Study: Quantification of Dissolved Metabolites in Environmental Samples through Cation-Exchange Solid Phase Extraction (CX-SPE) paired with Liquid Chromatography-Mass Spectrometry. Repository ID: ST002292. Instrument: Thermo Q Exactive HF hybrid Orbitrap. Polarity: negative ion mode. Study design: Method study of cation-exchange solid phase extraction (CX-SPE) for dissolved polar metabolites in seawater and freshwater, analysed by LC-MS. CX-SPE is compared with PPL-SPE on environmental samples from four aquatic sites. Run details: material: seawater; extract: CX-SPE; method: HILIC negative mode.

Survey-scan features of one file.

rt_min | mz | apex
18.28 | 131.044 | 3.9e4
18.30 | 61.017 | 8.0e4
18.30 | 118.004 | 4.0e4
18.32 | 61.010 | 4.3e4
18.32 | 123.030 | 4.1e4
18.33 | 132.867 | 1.9e5
18.33 | 134.864 | 1.4e5
18.33 | 232.925 | 1.4e5
18.33 | 143.915 | 9.6e4
18.33 | 99.925 | 8.6e4
18.33 | 194.940 | 6.5e4
18.38 | 96.976 | 3.1e5
18.38 | 196.976 | 4.3e4
18.40 | 61.027 | 5.4e4
18.45 | 212.131 | 5.4e4
18.45 | 157.011 | 5.1e4
18.48 | 61.998 | 5.8e4
18.50 | 61.996 | 2.7e5
18.50 | 114.935 | 7.1e4
18.55 | 61.001 | 1.9e5
18.62 | 61.027 | 5.2e4
18.63 | 114.935 | 7.8e4
18.65 | 146.047 | 5.1e4
18.65 | 139.062 | 4.7e4
18.65 | 269.117 | 3.8e4
18.65 | 119.048 | 3.8e4
18.66 | 416.843 | 4.5e4
18.68 | 139.006 | 7.0e4
18.70 | 149.071 | 4.3e4
18.70 | 138.941 | 4.2e4
18.70 | 145.983 | 3.8e4
18.70 | 231.089 | 3.7e4
18.71 | 84.990 | 4.3e4
18.75 | 242.105 | 5.6e4
18.75 | 212.134 | 4.6e4
18.75 | 258.101 | 4.4e4
18.75 | 267.101 | 4.3e4
18.75 | 227.105 | 4.2e4
18.75 | 119.044 | 3.9e4
18.76 | 188.083 | 4.3e4
18.78 | 203.057 | 6.4e4
18.80 | 61.001 | 2.5e5
18.80 | 146.035 | 1.8e5
18.80 | 201.089 | 4.3e4
18.80 | 107.061 | 4.3e4
18.80 | 215.057 | 4.1e4
18.80 | 253.085 | 4.0e4
18.80 | 163.051 | 3.8e4
18.81 | 117.020 | 9.0e4
18.81 | 61.017 | 8.7e4
18.81 | 61.027 | 6.4e4
18.81 | 224.094 | 4.5e4
18.81 | 178.934 | 4.3e4
18.83 | 61.116 | 1.7e5
18.83 | 347.887 | 4.4e4
18.85 | 141.000 | 1.1e5
18.86 | 125.899 | 6.2e4
18.88 | 134.865 | 8.4e4
18.88 | 99.925 | 5.0e4
18.93 | 135.944 | 3.0e5
18.93 | 116.928 | 2.3e5
18.93 | 153.066 | 4.3e4
18.95 | 61.998 | 6.4e4
18.98 | 61.027 | 4.9e4
19.01 | 61.002 | 1.6e5
19.01 | 212.019 | 5.9e4
19.01 | 118.008 | 4.0e4
19.03 | 61.996 | 2.5e5
19.06 | 223.074 | 4.9e4
19.06 | 164.057 | 3.9e4
19.06 | 152.082 | 3.8e4
19.08 | 61.009 | 4.5e4
19.09 | 114.935 | 7.0e4
19.09 | 61.027 | 4.7e4
19.09 | 158.016 | 4.7e4
19.11 | 346.873 | 4.2e4
19.11 | 61.018 | 3.7e4
19.16 | 110.036 | 1.9e5
19.16 | 227.337 | 3.8e4
19.21 | 61.996 | 2.5e5
19.24 | 157.011 | 6.5e4
19.24 | 61.004 | 5.5e4
19.28 | 61.017 | 5.7e4
19.28 | 347.887 | 4.2e4
19.29 | 124.001 | 3.9e4
19.31 | 93.019 | 4.7e4
19.33 | 312.012 | 7.5e4
19.33 | 61.027 | 7.1e4
19.34 | 141.001 | 1.2e5
19.34 | 124.014 | 4.0e4
19.36 | 61.017 | 1.8e5
19.36 | 71.013 | 6.5e4
19.36 | 227.335 | 4.8e4
19.42 | 170.997 | 4.2e4
19.42 | 187.098 | 3.8e4
19.44 | 114.935 | 6.9e4
19.44 | 137.071 | 6.3e4
19.44 | 192.089 | 4.7e4
19.44 | 211.063 | 4.6e4
19.46 | 212.019 | 6.6e4
